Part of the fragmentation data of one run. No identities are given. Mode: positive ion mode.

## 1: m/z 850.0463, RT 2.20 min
Mz = [228.908,243.941,246.919,319.928,329.948,339.945,360.914,365.123,451.947,523.938,536.973,635.373,676.027,807.875,807.995,809.003,810.004,850.052];
ab = [16,14,20,12,14,14,12,16,13,13,13,14,17,16,100,16,15,53];

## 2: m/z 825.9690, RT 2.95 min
Mz = [226.909,262.289,263.899,335.917,357.859,357.890,358.905,366.015,469.893,469.942,471.922,475.110,481.325,635.252,693.923,695.916,711.939,825.968];
ab = [13,13,31,12,13,21,16,13,17,14,15,25,18,23,15,19,14,100];

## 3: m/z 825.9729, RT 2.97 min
Mz = [183.900,247.887,263.917,265.894,336.907,358.911,429.936,471.901,520.946,530.648,559.934,561.227,581.934,582.844,582.913,693.945,772.047,825.969];
ab = [13,13,14,11,12,14,12,12,16,12,20,22,24,17,13,25,16,100];

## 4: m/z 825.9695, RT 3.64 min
Mz = [246.920,262.891,263.880,269.975,325.881,337.092,424.941,433.049,445.080,449.902,493.372,532.905,542.005,693.306,693.937,695.965,713.949,825.977];
ab = [13,9,13,10,9,11,9,11,9,10,10,9,9,14,13,9,11,100];

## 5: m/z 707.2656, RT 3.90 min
Mz = [223.918,244.064,309.141,321.205,337.090,365.098,365.136,366.142,371.076,408.037,408.067,410.044,410.079,411.043,422.147,521.173,533.035,579.996];
ab = [4,5,4,5,6,18,100,19,3,4,5,4,3,4,4,4,5,3];

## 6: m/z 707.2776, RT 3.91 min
Mz = [164.082,243.102,249.038,252.950,264.144,292.037,337.104,365.076,365.133,365.188,366.139,367.154,401.093,407.055,408.064,409.044,437.099,497.121];
ab = [5,8,11,7,10,6,8,14,100,8,21,6,5,11,9,13,6,6];

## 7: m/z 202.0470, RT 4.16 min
Mz = [95.085,139.106,170.111];
ab = [100,86,36];

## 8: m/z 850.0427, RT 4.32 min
Mz = [227.924,236.943,247.859,248.917,309.067,331.181,339.914,349.117,366.985,390.085,435.095,583.974,675.979,807.810,808.005,808.968,809.848,810.248];
ab = [8,16,7,11,7,7,7,7,7,10,7,10,22,7,100,13,8,7];

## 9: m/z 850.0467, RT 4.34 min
Mz = [232.926,236.963,260.991,319.935,330.907,399.113,452.961,511.202,523.959,543.958,549.145,561.959,636.110,675.977,807.900,807.991,809.012,850.057];
ab = [11,15,11,9,9,9,9,10,11,10,9,9,10,21,17,100,20,94];

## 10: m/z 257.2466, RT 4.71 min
Mz = [103.072,105.036,126.122,133.175,163.078,200.210,203.789,228.057,239.139,251.077];
ab = [100,99,20,26,45,64,26,52,99,65];

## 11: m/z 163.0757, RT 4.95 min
Mz = [84.446,100.288,102.424,105.035,105.780];
ab = [5,7,5,100,6];

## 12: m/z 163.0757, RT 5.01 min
Mz = [105.033,106.033,113.948];
ab = [100,39,11];

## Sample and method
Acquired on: maXis
Study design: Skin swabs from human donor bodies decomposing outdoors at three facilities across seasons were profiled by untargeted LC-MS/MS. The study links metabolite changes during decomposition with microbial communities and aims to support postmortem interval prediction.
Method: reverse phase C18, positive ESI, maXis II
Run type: blank
Project: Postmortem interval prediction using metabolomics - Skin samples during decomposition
